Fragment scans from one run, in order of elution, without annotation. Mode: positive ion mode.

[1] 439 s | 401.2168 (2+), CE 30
masses: [139.988, 147.116, 246.092, 324.646, 344.662, 345.163, 352.678, 353.180, 353.677, 373.192, 373.694, 374.193, 459.265, 531.215, 647.422, 648.286, 648.426, 649.290]
heights: [11, 2, 2, 2, 2, 2, 100, 37, 9, 37, 15, 4, 4, 1, 10, 4, 3, 1]

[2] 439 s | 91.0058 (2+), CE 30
masses: [47.738, 56.635, 70.540, 72.517, 76.218, 78.999, 82.472, 91.006, 100.512, 174.411]
heights: [87, 68, 69, 72, 75, 100, 71, 80, 87, 77]

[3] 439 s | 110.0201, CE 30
masses: [42.034, 68.993, 69.994, 77.999, 78.999, 83.997, 87.004, 88.004, 89.008, 90.009, 91.009, 97.010, 98.013, 98.961, 99.014, 100.014, 110.020]
heights: [27, 2, 14, 11, 93, 12, 5, 100, 27, 1, 2, 4, 7, 2, 1, 2, 13]

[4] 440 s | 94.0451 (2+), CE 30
masses: [50.516, 53.018, 62.024, 62.524, 67.022, 71.029, 71.530, 73.089, 73.532, 74.032, 74.530, 80.034, 82.014, 82.537, 83.038, 83.535, 94.045, 100.112, 102.553, 114.558, 115.059, 117.138]
heights: [1, 6, 47, 5, 3, 48, 6, 1, 82, 12, 1, 1, 4, 70, 10, 1, 100, 1, 2, 7, 1, 2]

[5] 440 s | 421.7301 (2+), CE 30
masses: [139.988, 147.117, 352.679, 353.180, 353.677, 373.192, 373.693, 374.192, 459.263, 647.422, 648.289, 648.431, 649.294]
heights: [11, 2, 100, 41, 7, 38, 16, 3, 1, 11, 3, 4, 1]

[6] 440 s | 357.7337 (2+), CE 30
masses: [79.054, 81.070, 82.078, 83.086, 95.085, 96.094, 97.101, 109.101, 115.964, 121.101, 123.117, 135.117, 147.117, 149.133, 161.132, 227.164, 337.273, 338.173, 412.216, 536.306, 550.316, 564.334]
heights: [13, 100, 19, 23, 72, 15, 15, 31, 20, 16, 13, 18, 14, 13, 15, 19, 12, 39, 13, 17, 11, 16]

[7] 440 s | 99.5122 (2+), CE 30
masses: [98.984, 100.076, 100.112]
heights: [1, 100, 6]

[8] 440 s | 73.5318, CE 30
masses: [42.462, 42.501, 44.706, 46.065, 57.070, 57.117, 62.024, 62.127, 71.029, 73.532]
heights: [13, 14, 18, 100, 17, 13, 55, 13, 22, 14]

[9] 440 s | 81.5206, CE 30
masses: [54.034, 56.965, 61.007, 70.013, 79.018]
heights: [45, 42, 35, 100, 35]

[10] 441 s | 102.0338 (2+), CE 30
masses: [49.499, 56.965, 58.505, 61.007, 61.509, 67.510, 70.013, 70.514, 79.018, 81.521, 82.022, 88.023, 90.028, 90.526, 91.028, 99.531, 102.034, 122.547]
heights: [7, 10, 5, 81, 4, 1, 98, 4, 31, 100, 7, 1, 1, 29, 2, 1, 34, 3]

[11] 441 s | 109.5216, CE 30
masses: [42.034, 56.987, 65.992, 68.993, 77.998, 78.003, 78.999, 87.004, 88.004, 89.008, 98.014]
heights: [14, 1, 1, 1, 6, 1, 1, 3, 1, 100, 30]

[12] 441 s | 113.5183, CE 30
masses: [42.034, 71.990, 72.990, 80.995, 81.995, 85.993, 86.993, 90.001, 91.001, 92.005, 93.005, 94.998, 99.006, 99.996, 100.996, 101.011, 102.011, 102.954, 103.010]
heights: [21, 10, 3, 100, 26, 35, 9, 44, 11, 3, 11, 6, 2, 10, 4, 2, 4, 2, 1]

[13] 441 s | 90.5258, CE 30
masses: [50.937, 51.894, 83.996]
heights: [69, 70, 100]

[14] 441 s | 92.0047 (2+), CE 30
masses: [49.814, 57.535, 63.407, 71.158, 104.042]
heights: [78, 80, 100, 86, 95]

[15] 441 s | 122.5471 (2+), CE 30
masses: [56.965, 58.505, 61.007, 61.509, 70.013, 70.515, 79.018, 79.520, 81.521, 82.014, 82.022, 88.023, 90.028, 90.526, 91.028, 99.531, 102.034, 102.536, 110.541, 111.039, 122.547]
heights: [3, 3, 50, 2, 75, 3, 31, 2, 100, 2, 6, 1, 1, 39, 2, 1, 56, 5, 1, 1, 6]

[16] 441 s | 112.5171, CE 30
masses: [42.034, 70.991, 71.990, 79.997, 80.995, 84.994, 85.993, 89.002, 90.001, 91.006, 92.006, 94.000, 98.008, 98.997, 99.996, 100.957, 101.011]
heights: [20, 13, 2, 100, 13, 47, 8, 45, 6, 2, 17, 4, 1, 11, 1, 2, 8]

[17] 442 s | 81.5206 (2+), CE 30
masses: [41.572, 42.034, 44.777, 49.499, 56.965, 61.007, 63.478, 70.013, 81.520]
heights: [20, 46, 19, 30, 38, 100, 17, 53, 27]

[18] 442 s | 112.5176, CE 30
masses: [42.034, 70.991, 71.990, 79.997, 80.995, 84.994, 85.993, 89.002, 90.001, 91.008, 92.006, 94.000, 98.998, 99.996, 100.012, 100.957, 101.011]
heights: [22, 15, 2, 100, 13, 42, 5, 49, 7, 1, 18, 5, 14, 2, 1, 1, 8]

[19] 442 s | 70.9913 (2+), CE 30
masses: [43.054, 65.450, 74.242, 88.660, 104.966]
heights: [98, 100, 84, 98, 84]

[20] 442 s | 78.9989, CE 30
masses: [46.713, 47.999, 54.722, 55.592]
heights: [98, 100, 92, 100]

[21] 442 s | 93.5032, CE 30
masses: [42.034, 53.018, 62.024, 67.022, 71.029, 74.033, 80.034, 81.996, 82.014, 83.038]
heights: [4, 12, 100, 14, 78, 3, 2, 2, 11, 3]

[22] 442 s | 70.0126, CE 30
masses: [41.807, 42.648, 43.719, 48.471, 48.564, 52.310, 52.398, 52.634, 53.324, 55.130, 56.357, 58.495, 58.595, 59.090, 60.706, 67.219]
heights: [78, 83, 80, 81, 89, 93, 100, 76, 86, 79, 88, 79, 78, 88, 84, 76]

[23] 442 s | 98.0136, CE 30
masses: [56.965, 70.065, 92.051]
heights: [100, 3, 2]

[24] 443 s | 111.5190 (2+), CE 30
masses: [69.994, 70.991, 78.999, 79.498, 79.997, 83.997, 84.994, 88.004, 89.002, 90.507, 91.006, 91.505, 98.000, 99.512, 100.012, 100.510, 111.521, 115.964, 117.959, 133.975, 138.980, 140.976]
heights: [8, 3, 48, 3, 17, 20, 8, 19, 7, 100, 10, 35, 4, 44, 6, 20, 5, 10, 4, 5, 7, 3]

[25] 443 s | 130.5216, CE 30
masses: [42.034, 69.994, 78.999, 83.997, 84.044, 88.004, 99.033, 108.023, 108.961, 111.020, 115.964, 126.972]
heights: [6, 4, 19, 2, 1, 19, 1, 5, 1, 100, 6, 2]

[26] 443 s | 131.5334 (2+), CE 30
masses: [69.994, 78.999, 79.997, 83.997, 84.994, 88.004, 90.507, 91.009, 91.505, 99.512, 100.014, 100.510, 111.020, 111.522, 112.018, 115.964, 131.533, 133.975, 138.980]
heights: [5, 15, 2, 6, 1, 6, 100, 6, 12, 46, 3, 5, 54, 5, 6, 4, 4, 2, 3]

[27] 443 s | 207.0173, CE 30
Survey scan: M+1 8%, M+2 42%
masses: [115.964, 120.151, 124.087, 124.964, 133.974, 137.964, 138.980, 142.976, 153.960, 156.991, 165.114, 165.991, 178.991, 184.002, 207.018]
heights: [100, 2, 2, 57, 2, 3, 3, 2, 2, 10, 8, 46, 2, 7, 8]

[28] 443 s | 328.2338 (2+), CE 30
masses: [79.054, 81.070, 83.085, 93.070, 95.085, 97.101, 107.085, 109.101, 121.101, 123.117, 131.002, 135.117, 172.028, 197.119, 217.632, 245.882, 263.236, 319.194, 320.198, 337.205, 360.221, 361.224]
heights: [5, 34, 11, 11, 27, 6, 7, 12, 6, 10, 26, 5, 7, 18, 11, 5, 7, 100, 15, 18, 33, 6]

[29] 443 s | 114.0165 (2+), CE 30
masses: [72.990, 80.995, 81.497, 81.995, 82.994, 86.993, 90.001, 90.503, 91.001, 92.503, 93.005, 93.503, 94.005, 101.509, 102.010, 102.509, 103.010, 114.017, 121.957, 134.530, 139.967, 144.972]
heights: [9, 6, 5, 54, 3, 8, 7, 6, 40, 13, 16, 100, 5, 6, 12, 61, 5, 71, 13, 7, 8, 7]

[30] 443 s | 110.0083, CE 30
masses: [42.034, 68.993, 69.994, 77.999, 78.999, 82.996, 83.997, 87.004, 88.004, 89.008, 90.009, 91.009, 93.002, 97.009, 98.000, 98.014, 98.961, 99.014]
heights: [34, 4, 14, 15, 100, 2, 27, 5, 63, 53, 1, 1, 2, 2, 4, 14, 2, 1]

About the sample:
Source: Lacticaseibacillus casei
Acquired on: Thermo Orbitrap Exploris 120
Medium: MRS
Treatment: hydrogen peroxide oxidative stress
Material: bacterial cells
Genotype: wild type
Dose: 1.5 mM
Time: 2 hours
Method: positive ion mode, reversed phase
Project: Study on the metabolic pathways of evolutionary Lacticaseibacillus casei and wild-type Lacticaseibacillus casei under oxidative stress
